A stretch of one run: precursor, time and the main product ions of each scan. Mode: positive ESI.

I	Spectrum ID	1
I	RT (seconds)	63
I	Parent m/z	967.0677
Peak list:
175.119[10.3];
204.067[7.3];
210.062[8.3];
261.081[10.0];
275.081[7.7];
276.117[8.2];
326.082[7.9];
428.047[7.9];
467.218[6.8];
468.099[7.0];
485.430[6.8];
543.386[7.1];
584.092[7.9];
595.485[9.7];
627.955[7.1];
708.015[8.3];
709.979[8.9];
739.042[11.3];
749.018[7.4];
756.501[9.2];
765.907[6.8];
812.095[8.9];
846.532[9.1];
920.498[11.3];
922.007[100.0];
922.166[12.9];
923.013[10.4];
923.105[6.8]
END

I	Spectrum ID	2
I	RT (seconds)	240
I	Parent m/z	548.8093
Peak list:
120.083[13.2];
123.118[12.2];
129.105[18.8];
130.055[22.8];
151.976[12.2];
159.095[26.3];
207.099[12.7];
213.129[15.5];
220.107[22.6];
226.120[15.1];
238.139[16.5];
263.140[100.0];
264.140[12.4];
286.196[18.3];
326.149[12.4];
339.704[12.7];
353.721[12.9];
405.218[12.6];
406.235[17.0];
411.210[12.4];
412.174[14.1];
420.799[12.4];
446.171[12.4];
452.212[12.7];
486.241[13.9];
494.271[15.1];
495.264[14.8];
525.210[14.1]
END

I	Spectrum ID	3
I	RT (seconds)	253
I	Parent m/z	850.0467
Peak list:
120.082[17.0];
127.088[13.8];
129.109[14.6];
147.117[16.8];
197.133[19.8];
212.904[15.3];
242.140[15.3];
244.121[25.4];
245.131[13.8];
268.173[15.3];
273.110[18.3];
290.127[15.1];
331.170[15.1];
359.237[14.1];
369.225[14.6];
386.215[14.8];
420.742[17.3];
495.285[15.1];
535.823[14.8];
544.759[18.5];
582.273[13.8];
600.272[14.6];
618.912[16.8];
706.714[17.8];
807.996[100.0];
808.440[14.1];
808.992[17.8];
847.496[13.8]
END

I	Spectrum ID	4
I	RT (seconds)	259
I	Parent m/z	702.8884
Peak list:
86.105[16.6];
115.086[17.2];
120.084[16.6];
166.083[18.3];
169.062[16.9];
185.166[17.7];
187.109[100.0];
188.111[20.2];
212.110[18.3];
218.121[17.2];
219.135[16.6];
241.121[19.1];
296.209[16.9];
362.303[16.6];
383.232[16.6];
417.206[16.9];
427.160[17.7];
444.744[17.2];
446.204[16.9];
531.768[17.2];
554.231[29.9];
554.344[17.2];
555.256[22.4];
560.266[23.0];
607.792[18.6];
615.298[19.1];
634.323[18.8];
637.361[16.9]
END

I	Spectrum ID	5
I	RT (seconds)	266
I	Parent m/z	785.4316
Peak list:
126.025[15.6];
178.136[10.8];
186.128[10.7];
329.147[10.5];
389.370[11.0];
416.240[10.5];
424.407[11.1];
462.265[34.3];
464.286[16.1];
477.213[10.3];
480.276[100.0];
480.354[11.8];
481.278[28.9];
498.286[29.8];
500.277[13.3];
516.295[16.7];
518.279[12.5];
522.275[12.8];
522.770[9.8];
527.184[10.5];
527.818[9.7];
529.729[9.3];
538.280[76.2];
538.358[10.3];
539.285[15.2];
540.281[17.1];
554.245[11.6];
782.510[13.1]
END

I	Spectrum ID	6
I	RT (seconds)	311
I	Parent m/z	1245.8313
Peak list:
228.052[7.0];
276.831[6.7];
354.266[7.4];
373.271[7.8];
429.260[100.0];
429.331[7.1];
430.262[35.3];
431.275[81.6];
431.381[9.0];
432.278[26.5];
433.309[6.6];
447.265[23.9];
448.277[8.1];
472.302[8.0];
631.409[7.7];
631.907[6.6];
757.436[7.4];
832.576[7.1];
834.608[7.7];
835.529[77.7];
835.635[7.0];
836.536[51.2];
837.545[90.0];
838.550[66.6];
839.556[21.2];
840.565[14.3];
1090.012[8.1];
1144.041[7.9]
END

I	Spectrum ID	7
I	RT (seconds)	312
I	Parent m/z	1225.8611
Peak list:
241.124[3.5];
273.185[3.7];
319.262[3.9];
355.261[17.7];
356.268[7.5];
371.257[3.8];
372.256[4.8];
373.272[100.0];
374.276[35.3];
375.278[6.0];
389.264[15.7];
391.283[32.0];
392.290[8.5];
409.284[3.7];
413.261[5.3];
431.280[8.6];
589.191[3.5];
610.666[3.5];
814.555[3.5];
815.563[5.8];
816.565[5.2];
816.866[3.8];
817.578[29.3];
818.577[12.6];
818.672[3.7];
819.593[7.8];
1092.264[3.9];
1221.960[3.8]
END

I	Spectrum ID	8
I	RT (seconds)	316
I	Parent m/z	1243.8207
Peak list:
235.810[4.9];
316.186[5.7];
332.677[4.8];
341.160[4.7];
344.141[5.0];
391.282[6.4];
417.251[4.6];
424.305[7.2];
426.047[5.1];
429.260[100.0];
430.262[26.0];
431.274[56.5];
432.280[23.7];
433.398[5.4];
447.271[14.3];
448.280[8.4];
576.197[6.1];
630.396[5.7];
631.884[11.0];
632.407[4.8];
632.905[5.1];
835.531[88.7];
836.536[51.5];
837.545[62.3];
838.545[16.3];
839.556[13.4];
840.560[9.0];
891.391[5.1]
END

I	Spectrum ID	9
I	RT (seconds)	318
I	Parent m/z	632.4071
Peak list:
135.115[14.4];
145.043[13.5];
157.103[13.5];
169.080[13.1];
178.062[13.3];
181.080[15.1];
209.124[12.6];
214.208[14.7];
221.155[14.9];
221.756[15.1];
223.127[26.2];
225.080[12.2];
229.115[14.0];
239.137[12.2];
255.201[13.5];
332.691[12.4];
355.259[20.1];
373.272[30.9];
408.128[16.5];
419.250[18.7];
427.274[13.8];
431.276[54.2];
432.276[21.0];
445.226[13.3];
540.198[16.0];
579.838[12.2];
596.227[12.6];
632.413[100.0]
END

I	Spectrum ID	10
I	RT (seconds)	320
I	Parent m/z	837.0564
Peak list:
373.272[2.7];
429.261[14.8];
430.263[5.9];
431.276[100.0];
432.279[18.9];
433.280[2.4];
449.281[2.3];
632.408[2.7]
END

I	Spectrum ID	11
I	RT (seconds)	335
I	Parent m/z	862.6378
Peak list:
219.079[5.2];
228.130[5.5];
321.133[6.8];
340.936[6.4];
348.702[6.0];
352.233[5.5];
355.263[8.0];
360.228[5.2];
361.928[6.3];
373.272[7.3];
374.273[5.2];
375.273[7.5];
419.214[5.3];
434.330[5.7];
435.333[5.7];
439.269[6.6];
450.742[8.1];
451.169[8.1];
453.191[4.9];
453.272[13.2];
454.252[5.7];
454.351[100.0];
455.099[5.3];
455.354[27.6];
456.351[8.0];
457.233[5.8];
458.256[5.3];
704.513[5.3]
END

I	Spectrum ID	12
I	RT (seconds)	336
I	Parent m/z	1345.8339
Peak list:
370.885[2.2];
391.778[2.9];
431.280[2.7];
432.275[3.0];
433.286[2.5];
529.250[7.1];
532.218[2.7];
799.107[2.1];
817.601[2.2];
823.036[2.9];
827.433[2.1];
839.562[100.0];
839.666[4.2];
839.743[2.9];
839.974[2.5];
840.566[56.0];
841.568[22.2];
842.569[8.2];
843.580[2.9];
936.233[2.4];
937.542[6.3];
938.545[4.8];
938.658[2.5];
939.550[2.3];
1247.858[2.6];
1248.836[3.1];
1281.176[3.1];
1286.653[2.3]
END

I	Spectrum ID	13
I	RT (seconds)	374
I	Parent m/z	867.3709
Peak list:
209.084[3.1];
231.239[2.2];
238.124[2.7];
272.145[2.6];
287.091[2.8];
304.113[2.7];
311.268[2.6];
330.328[2.6];
364.728[2.2];
375.405[2.4];
380.983[2.7];
437.190[3.2];
438.196[2.8];
439.199[3.1];
443.119[2.4];
452.034[2.4];
453.007[2.4];
453.166[100.0];
453.285[3.1];
454.169[25.2];
454.252[2.9];
455.170[15.3];
477.170[2.6];
579.293[2.3];
595.679[2.7];
610.293[2.4];
667.026[2.4];
751.335[2.2]
END

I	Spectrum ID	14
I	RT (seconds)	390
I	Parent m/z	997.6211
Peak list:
101.075[5.3];
104.113[6.5];
140.093[5.4];
184.076[56.1];
186.090[5.7];
187.110[5.7];
324.314[5.3];
326.214[5.6];
431.434[6.1];
478.302[8.7];
498.254[5.7];
502.224[6.5];
502.326[5.5];
505.302[5.9];
514.319[5.4];
520.335[100.0];
520.416[11.0];
521.345[37.5];
522.342[13.2];
523.339[7.7];
524.273[10.6];
542.318[26.2];
543.319[17.8];
544.329[5.5];
558.279[6.3];
566.357[6.6];
628.214[5.6];
808.451[5.8]
END

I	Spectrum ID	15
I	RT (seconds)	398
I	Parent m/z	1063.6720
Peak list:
104.111[76.7];
184.074[29.1];
184.112[21.8];
253.961[10.8];
265.124[11.0];
281.791[13.2];
306.701[15.3];
349.225[10.1];
424.276[18.5];
445.948[14.0];
483.292[11.2];
519.794[10.4];
520.338[65.9];
521.342[29.9];
542.314[100.0];
542.394[10.8];
543.324[20.3];
544.336[51.7];
545.339[32.6];
546.331[17.9];
553.755[10.6];
566.324[18.8];
567.323[22.6];
567.422[10.6];
568.436[10.3];
590.328[23.1];
1009.065[10.3];
1063.671[36.2]
END

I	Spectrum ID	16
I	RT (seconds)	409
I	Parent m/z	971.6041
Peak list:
65.010[6.3];
104.110[13.4];
137.086[8.8];
229.131[7.0];
242.202[9.8];
257.123[8.9];
302.130[7.8];
356.218[6.3];
459.251[13.3];
488.253[10.7];
489.263[6.8];
495.144[6.3];
496.064[6.5];
496.336[100.0];
496.397[16.7];
497.340[13.7];
498.387[6.1];
518.181[6.4];
518.322[51.6];
518.412[8.3];
519.326[28.8];
520.348[9.0];
522.248[7.1];
534.304[6.6];
561.311[6.4];
664.845[6.1];
763.922[6.6];
802.458[7.1]
END

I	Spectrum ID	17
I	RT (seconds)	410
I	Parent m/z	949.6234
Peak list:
104.110[7.7];
184.071[5.5];
184.096[2.1];
313.112[2.3];
314.192[2.1];
476.450[2.5];
478.333[2.7];
479.319[2.6];
496.126[2.2];
496.175[2.1];
496.339[100.0];
497.340[36.2];
497.403[3.6];
497.440[3.3];
498.340[14.9];
518.320[4.3];
520.319[2.1];
567.332[2.1];
568.076[3.1];
660.240[3.1];
947.495[2.1]
END

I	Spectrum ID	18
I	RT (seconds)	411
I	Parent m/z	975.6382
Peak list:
104.111[11.4];
136.078[3.7];
184.078[8.8];
246.165[4.3];
252.279[3.1];
283.174[3.4];
296.100[3.5];
355.232[4.6];
356.190[3.6];
395.980[3.2];
478.339[3.2];
496.267[3.1];
496.339[100.0];
496.412[3.1];
497.341[17.9];
498.342[8.2];
515.790[3.1];
518.321[12.5];
518.394[3.1];
519.322[5.1];
520.323[4.2];
522.339[5.2];
559.290[5.3];
672.378[3.3];
757.289[3.3];
784.386[3.4];
914.499[4.4];
973.319[3.8]
END

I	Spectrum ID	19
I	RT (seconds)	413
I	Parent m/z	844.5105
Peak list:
104.113[23.0];
105.115[7.9];
117.093[8.6];
138.926[8.1];
193.085[8.9];
271.080[7.5];
294.184[7.3];
312.960[9.0];
338.956[8.2];
357.239[9.7];
357.705[9.0];
407.314[8.7];
413.289[9.1];
459.241[26.9];
460.254[9.8];
496.338[13.8];
507.302[8.7];
517.670[7.3];
518.325[100.0];
518.388[7.7];
519.321[48.2];
533.272[7.4];
545.343[12.1];
545.353[8.7];
548.784[7.5];
651.418[7.4];
670.269[8.9];
754.370[7.7]
END

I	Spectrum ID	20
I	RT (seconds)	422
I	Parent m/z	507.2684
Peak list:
85.112[9.9];
104.110[28.8];
105.042[11.2];
121.101[9.1];
123.131[10.7];
167.103[10.2];
176.993[15.1];
177.016[12.3];
184.076[100.0];
188.150[9.4];
193.087[9.1];
195.003[35.3];
214.260[10.0];
228.995[10.0];
269.040[15.1];
269.195[10.4];
278.175[11.2];
313.270[52.9];
313.325[10.5];
315.280[9.4];
353.261[13.1];
355.276[9.5];
365.300[18.8];
366.305[20.7];
415.109[9.7];
415.226[9.2];
484.331[11.7];
507.267[23.0]
END

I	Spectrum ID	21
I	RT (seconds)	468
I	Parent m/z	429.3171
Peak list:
81.072[13.3];
106.075[13.9];
113.004[12.1];
121.069[8.9];
123.080[9.3];
132.105[12.3];
140.955[13.3];
149.139[10.5];
157.081[9.1];
164.078[10.7];
165.094[20.8];
165.123[24.6];
257.212[9.3];
301.139[10.1];
309.279[8.7];
312.289[10.1];
324.321[9.1];
324.372[10.7];
325.316[11.3];
325.346[10.5];
327.229[12.5];
342.089[10.1];
342.306[10.9];
365.173[9.7];
383.252[8.9];
393.973[11.9];
427.316[11.7];
429.315[100.0]
END

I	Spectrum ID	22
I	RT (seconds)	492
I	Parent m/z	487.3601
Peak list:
116.056[11.4];
122.994[11.6];
142.961[12.2];
146.113[12.0];
150.068[12.7];
167.142[13.6];
171.084[11.8];
172.969[13.1];
182.084[14.9];
203.063[18.5];
207.136[11.4];
247.008[11.4];
250.152[12.0];
264.273[12.2];
273.172[18.5];
283.164[18.9];
299.258[11.8];
302.095[10.5];
321.240[11.6];
375.166[10.2];
391.259[11.4];
444.329[12.0];
471.261[14.0];
472.198[12.2];
484.248[12.9];
485.141[12.2];
485.298[10.7];
487.357[100.0]
END

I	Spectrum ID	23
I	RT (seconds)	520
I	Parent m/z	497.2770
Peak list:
71.940[16.5];
82.951[14.0];
86.103[15.3];
89.065[13.4];
96.100[14.2];
107.089[15.3];
125.104[11.9];
132.839[15.5];
138.909[13.6];
140.080[14.2];
141.078[12.8];
142.950[29.1];
148.085[12.5];
149.015[14.9];
162.055[13.0];
162.093[13.0];
176.963[16.1];
184.079[28.7];
222.073[11.9];
253.062[12.3];
319.201[14.4];
350.155[13.2];
373.301[14.2];
379.288[21.1];
387.229[16.1];
441.212[46.9];
442.222[26.1];
497.274[100.0]
END

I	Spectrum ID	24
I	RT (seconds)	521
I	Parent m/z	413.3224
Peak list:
85.072[10.5];
89.068[10.8];
102.062[19.0];
107.089[10.2];
113.004[10.8];
121.105[15.0];
134.052[9.3];
143.023[11.3];
146.065[11.2];
149.028[12.8];
153.112[10.2];
155.151[8.8];
161.127[9.5];
171.003[11.3];
175.154[9.0];
177.159[8.7];
214.184[11.3];
222.236[11.3];
251.165[11.5];
265.253[9.3];
273.106[10.2];
310.267[9.5];
330.150[9.1];
336.290[10.8];
375.173[9.1];
378.337[9.8];
411.261[13.3];
413.321[100.0]
END

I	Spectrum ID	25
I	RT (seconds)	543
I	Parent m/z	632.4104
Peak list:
113.067[17.5];
140.974[16.1];
143.073[17.5];
213.112[19.7];
240.124[16.1];
258.105[16.6];
274.076[16.6];
285.121[17.2];
295.218[19.4];
301.211[24.7];
305.253[16.3];
318.144[16.6];
319.226[17.5];
320.011[18.0];
323.145[21.6];
327.230[18.0];
347.226[16.3];
353.271[16.6];
361.334[17.5];
442.282[19.1];
460.280[24.7];
515.235[19.1];
520.280[34.1];
572.390[32.1];
573.418[16.9];
630.410[19.4];
630.528[18.3];
632.414[100.0]
END

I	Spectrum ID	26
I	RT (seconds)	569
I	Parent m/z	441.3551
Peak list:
127.082[11.5];
135.082[10.4];
135.147[7.8];
136.078[8.4];
155.059[8.4];
175.111[9.8];
177.166[13.7];
185.122[8.2];
195.062[8.8];
203.136[12.1];
207.106[11.5];
225.149[8.8];
239.238[14.1];
249.225[8.0];
258.105[8.0];
261.248[9.6];
267.118[11.7];
273.185[10.9];
311.159[11.9];
329.208[24.0];
338.280[8.8];
371.233[12.7];
389.421[14.8];
417.973[10.2];
425.005[10.5];
438.497[16.0];
439.219[8.0];
441.353[100.0]
END

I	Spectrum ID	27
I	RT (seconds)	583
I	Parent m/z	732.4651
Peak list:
79.888[10.9];
99.049[14.3];
184.075[100.0];
204.095[12.1];
204.152[13.2];
249.147[10.0];
251.200[11.9];
264.283[13.0];
272.102[10.9];
283.291[10.5];
290.185[12.1];
322.152[10.0];
331.090[9.8];
360.062[11.1];
366.195[16.8];
377.186[10.0];
383.240[13.4];
384.931[10.4];
385.185[10.2];
421.325[14.9];
429.327[10.9];
537.397[23.7];
539.399[16.8];
589.374[10.7];
672.450[10.0];
687.448[10.5];
729.583[11.7];
732.471[51.8]
END

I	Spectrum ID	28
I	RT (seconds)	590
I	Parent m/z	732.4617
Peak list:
73.035[12.0];
87.054[12.0];
101.075[14.0];
137.076[17.6];
184.077[100.0];
184.118[16.2];
185.081[22.7];
205.110[12.0];
213.115[12.0];
229.149[14.7];
258.166[13.5];
274.099[12.0];
288.165[16.7];
333.173[12.2];
360.221[13.1];
368.198[13.1];
378.322[13.3];
458.396[12.2];
477.326[13.3];
537.390[40.2];
538.388[13.3];
545.487[13.3];
562.338[14.2];
639.590[13.5];
641.320[13.3];
672.423[17.1];
730.471[14.0];
732.465[54.9]
END

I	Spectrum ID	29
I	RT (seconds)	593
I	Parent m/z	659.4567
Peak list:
124.095[9.5];
208.119[8.3];
223.140[12.4];
231.136[9.1];
252.124[9.8];
269.151[12.5];
277.109[9.0];
279.156[7.7];
296.175[9.5];
325.185[8.9];
326.182[8.9];
330.255[8.5];
335.190[7.9];
336.265[7.7];
402.785[7.8];
409.777[7.9];
413.270[8.1];
435.207[8.5];
443.349[7.8];
445.253[8.2];
465.340[11.5];
491.268[7.8];
545.863[9.2];
548.333[12.3];
577.454[12.3];
599.431[7.8];
599.898[8.2];
659.457[100.0]
END

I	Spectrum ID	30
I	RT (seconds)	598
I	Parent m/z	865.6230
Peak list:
87.050[9.5];
107.971[9.1];
131.079[13.0];
177.111[12.4];
200.950[10.4];
233.223[9.7];
258.834[10.4];
259.958[9.5];
267.187[10.8];
284.809[13.0];
333.097[14.1];
356.094[9.9];
358.778[13.2];
393.279[10.6];
413.269[15.5];
419.312[12.8];
435.188[10.6];
477.349[12.4];
520.823[9.9];
526.327[9.7];
531.103[10.8];
532.327[11.6];
557.245[10.8];
590.905[10.8];
745.498[12.2];
861.640[9.9];
861.680[9.9];
865.619[100.0]
END

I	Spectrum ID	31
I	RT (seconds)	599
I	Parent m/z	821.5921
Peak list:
61.071[12.4];
100.040[9.6];
134.096[13.5];
134.877[11.6];
177.122[15.4];
184.074[17.4];
198.867[13.3];
265.182[11.2];
281.841[12.7];
286.829[11.8];
329.162[12.0];
342.729[9.6];
365.218[10.0];
375.104[11.8];
414.940[9.6];
457.269[9.3];
461.359[9.8];
487.078[12.5];
537.462[10.6];
538.397[12.0];
553.839[20.3];
554.424[11.2];
631.463[9.3];
721.279[9.8];
764.575[10.6];
818.638[11.0];
818.691[9.6];
821.592[100.0]
END

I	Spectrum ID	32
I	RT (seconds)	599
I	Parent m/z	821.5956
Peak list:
117.093[7.7];
145.046[7.4];
165.169[8.1];
175.130[8.3];
177.085[7.1];
177.120[9.2];
184.075[10.3];
234.168[8.3];
255.122[7.4];
283.971[9.7];
300.071[7.3];
326.298[7.0];
343.131[8.1];
415.296[7.8];
424.846[10.9];
431.336[7.3];
443.207[7.4];
452.187[8.2];
473.171[7.5];
487.346[8.2];
489.354[7.3];
511.286[7.5];
537.391[10.8];
577.477[8.2];
698.480[7.9];
818.664[8.9];
819.096[10.5];
821.592[100.0]
END

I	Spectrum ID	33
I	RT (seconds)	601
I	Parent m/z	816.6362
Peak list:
70.922[10.9];
85.109[14.6];
117.095[22.5];
125.004[9.5];
133.088[13.2];
161.120[14.0];
177.114[11.1];
184.076[100.0];
185.078[17.0];
185.995[15.4];
197.228[10.3];
200.128[17.0];
253.292[11.1];
263.131[10.5];
342.350[13.4];
353.238[10.1];
377.229[10.5];
408.245[10.7];
411.299[13.8];
413.180[10.3];
413.314[11.9];
539.437[13.0];
633.576[10.5];
636.638[12.3];
651.236[11.1];
655.652[10.3];
798.619[9.7];
816.625[15.2]
END

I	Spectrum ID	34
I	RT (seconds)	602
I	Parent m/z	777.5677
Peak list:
89.070[7.5];
103.018[6.7];
158.967[7.9];
164.934[6.6];
208.894[6.4];
261.168[6.4];
265.276[6.4];
274.116[6.5];
277.219[6.8];
283.118[9.6];
289.184[6.6];
299.162[6.7];
306.318[6.4];
337.239[6.2];
371.241[6.4];
377.240[7.2];
383.251[6.5];
410.272[7.9];
449.077[8.1];
494.260[6.5];
505.281[8.7];
505.334[6.4];
553.367[7.5];
612.914[7.0];
633.577[6.7];
666.436[7.9];
692.038[6.4];
777.566[100.0]
END

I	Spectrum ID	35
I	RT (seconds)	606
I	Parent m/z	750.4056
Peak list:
95.093[10.1];
101.065[10.9];
108.095[7.5];
147.054[7.9];
188.080[8.9];
208.082[7.7];
241.121[7.5];
264.283[8.2];
281.168[9.8];
303.995[7.4];
305.182[7.1];
310.952[7.0];
319.219[7.8];
349.898[7.5];
358.958[8.1];
360.149[8.1];
417.336[8.2];
427.747[8.6];
453.138[7.8];
597.442[7.9];
664.441[8.3];
689.509[7.5];
709.380[100.0];
709.494[8.6];
710.387[26.7];
711.378[64.2];
711.988[8.6];
712.380[25.0]
END

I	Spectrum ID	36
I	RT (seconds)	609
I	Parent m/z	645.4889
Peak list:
69.918[8.2];
102.080[7.0];
120.021[7.4];
124.053[7.4];
137.063[7.1];
140.090[6.6];
141.069[8.1];
148.122[7.1];
166.098[6.2];
206.894[6.9];
245.119[6.6];
267.138[8.6];
284.263[8.6];
308.210[6.3];
309.202[6.5];
318.180[7.1];
320.268[6.2];
361.169[6.5];
403.320[6.3];
421.480[6.7];
426.991[6.3];
448.167[6.7];
461.240[6.8];
475.180[6.7];
493.178[6.3];
643.369[7.1];
643.477[8.6];
645.489[100.0]
END

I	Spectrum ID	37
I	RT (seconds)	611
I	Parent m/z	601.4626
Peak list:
96.926[7.0];
136.078[8.0];
167.091[6.8];
219.023[6.8];
221.005[9.8];
239.008[8.6];
245.169[7.5];
252.137[9.9];
284.810[7.5];
288.157[7.4];
299.307[8.0];
318.041[6.8];
319.216[8.1];
341.802[8.6];
372.156[7.5];
403.348[6.7];
413.168[8.4];
474.300[6.8];
475.318[7.2];
505.356[7.9];
510.751[8.4];
542.372[6.7];
555.426[7.7];
556.218[7.7];
581.515[7.4];
599.444[10.8];
599.536[7.7];
601.462[100.0]
END

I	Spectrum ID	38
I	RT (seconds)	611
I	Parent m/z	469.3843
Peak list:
87.941[10.1];
120.093[11.2];
123.120[8.4];
127.079[9.6];
136.122[10.3];
151.151[13.5];
167.140[8.9];
177.092[11.9];
179.114[10.1];
184.010[11.4];
193.121[9.4];
224.077[10.5];
241.887[11.5];
251.093[8.4];
259.240[8.7];
263.163[9.8];
309.171[8.6];
343.230[10.0];
378.140[11.0];
385.177[9.1];
400.291[9.8];
404.710[9.4];
421.399[10.0];
423.270[10.5];
452.419[8.9];
467.326[8.0];
467.533[14.5];
469.383[100.0]
END

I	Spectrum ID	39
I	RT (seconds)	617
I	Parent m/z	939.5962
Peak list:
209.116[11.0];
274.195[9.9];
284.813[10.3];
284.960[9.9];
289.197[8.3];
312.996[10.7];
471.234[14.5];
472.245[11.0];
472.285[9.0];
485.435[13.4];
527.301[28.2];
528.299[12.5];
576.403[9.0];
581.219[9.4];
582.211[8.9];
582.245[8.9];
620.285[11.6];
638.310[8.7];
639.308[13.0];
675.338[8.5];
676.362[11.2];
694.366[10.1];
695.358[12.1];
714.505[11.0];
750.437[11.6];
935.462[9.4];
936.618[9.0];
939.596[100.0]
END

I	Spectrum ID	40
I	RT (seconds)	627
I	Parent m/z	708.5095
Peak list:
130.163[13.7];
133.094[14.3];
164.932[12.7];
202.042[11.4];
205.062[12.1];
216.931[13.7];
260.166[11.9];
311.119[13.9];
331.184[13.5];
351.204[12.9];
383.166[11.5];
387.231[12.1];
436.935[12.9];
439.197[19.2];
468.095[12.3];
495.263[52.4];
495.347[12.1];
496.264[20.2];
550.088[13.9];
551.328[71.8];
552.327[53.6];
607.391[100.0];
608.393[32.3];
609.396[19.4];
663.451[77.1];
664.454[54.0];
665.468[24.9];
706.478[20.3]
END

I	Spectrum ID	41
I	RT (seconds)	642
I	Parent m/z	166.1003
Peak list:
83.065[17.4];
92.053[18.2];
93.061[11.7];
103.059[22.8];
107.065[40.7];
108.066[13.4];
109.062[14.8];
111.070[12.0];
123.080[12.0];
124.091[100.0];
125.066[12.2];
125.091[4.8];
136.085[9.4]
END

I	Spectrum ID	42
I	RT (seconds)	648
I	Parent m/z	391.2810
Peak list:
80.951[20.4];
109.046[17.8];
116.889[20.4];
119.082[27.3];
134.101[100.0];
149.027[34.9];
149.079[21.5];
158.054[23.6];
189.092[20.0];
189.164[17.1];
202.760[20.0];
204.090[18.2];
252.168[17.8];
261.261[21.8];
264.267[19.6];
273.271[17.1];
302.157[18.5];
308.039[17.5];
311.121[20.0];
320.172[17.8];
322.255[17.5];
323.257[47.6];
331.120[21.8];
331.188[23.3];
343.234[18.2];
371.238[23.3];
389.252[26.9];
389.314[19.6]
END

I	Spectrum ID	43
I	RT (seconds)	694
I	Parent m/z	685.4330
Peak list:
100.082[19.5];
104.113[19.8];
136.057[19.8];
137.100[18.5];
144.099[17.6];
167.080[23.3];
181.085[23.6];
242.286[24.9];
243.230[17.6];
256.820[18.5];
298.980[16.9];
299.196[17.2];
310.293[19.2];
312.124[17.6];
323.245[18.5];
329.126[16.6];
365.260[20.8];
371.210[16.3];
430.242[16.3];
452.275[21.1];
483.365[19.8];
547.327[19.2];
621.006[17.9];
630.309[18.8];
640.571[16.6];
683.401[16.3];
683.550[16.9];
685.434[100.0]
END

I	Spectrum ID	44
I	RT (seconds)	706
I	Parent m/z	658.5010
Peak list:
133.092[8.4];
148.982[8.7];
207.077[6.6];
212.965[7.3];
216.993[6.8];
225.076[12.1];
228.202[6.6];
230.996[7.9];
243.929[7.0];
261.171[7.3];
287.159[7.1];
293.176[7.9];
305.147[6.8];
305.213[8.6];
313.200[8.1];
329.198[7.1];
335.092[9.0];
348.903[7.0];
441.310[7.3];
441.372[7.9];
459.389[9.1];
487.316[8.4];
537.495[7.7];
546.373[18.6];
588.536[7.0];
593.073[6.8];
655.708[7.5];
658.499[100.0]
END

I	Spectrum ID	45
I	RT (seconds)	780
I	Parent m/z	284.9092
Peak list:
80.954[70.3];
90.983[64.9];
121.998[86.8];
123.085[56.0];
144.047[62.7];
153.127[69.2];
165.136[64.9];
176.041[64.9];
186.100[82.4];
191.151[100.0];
193.099[67.0];
204.149[70.3];
204.243[65.9];
206.985[75.8];
208.111[65.9];
226.245[73.7];
227.122[59.4];
228.112[61.6];
228.232[67.0];
240.234[77.0];
242.172[57.2];
251.213[64.9];
252.203[77.0];
257.139[62.7];
268.172[56.0];
269.192[73.7];
269.316[63.7];
283.201[63.7]
END

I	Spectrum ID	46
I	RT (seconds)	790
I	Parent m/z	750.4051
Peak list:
68.959[10.5];
87.050[12.2];
147.001[10.9];
153.105[8.7];
205.051[9.5];
216.922[17.4];
226.954[14.8];
253.904[8.9];
260.821[9.7];
270.005[10.9];
294.174[8.9];
294.934[11.1];
294.959[11.6];
312.992[10.3];
317.113[11.3];
321.276[10.1];
342.867[8.9];
353.216[10.1];
357.003[10.3];
362.924[8.7];
549.423[9.3];
624.812[9.0];
709.127[8.9];
709.378[100.0];
710.388[48.8];
711.379[58.4];
711.487[13.2];
712.382[17.4]
END

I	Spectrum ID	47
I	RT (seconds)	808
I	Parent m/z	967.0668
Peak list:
234.104[7.6];
253.053[9.7];
279.885[9.2];
284.034[11.8];
304.907[9.0];
629.161[8.7];
647.634[9.2];
666.322[10.4];
713.728[6.8];
730.780[10.6];
739.836[8.5];
742.683[10.6];
776.938[10.4];
794.517[9.2];
823.880[12.3];
832.995[12.3];
834.654[14.1];
838.529[12.3];
842.575[6.6];
860.948[8.7];
862.074[17.5];
882.705[11.3];
892.542[7.3];
916.654[9.4];
922.008[100.0];
922.169[19.3];
923.001[21.5];
924.528[7.6]
END

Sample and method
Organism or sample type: Mus musculus
MS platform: maXis
Sample: extract: ethanol-water (9:1); sex: female; method: extraction ethanol-water (9:1); C18 positive ESI; genotype: specific pathogen free; health: healthy
Study: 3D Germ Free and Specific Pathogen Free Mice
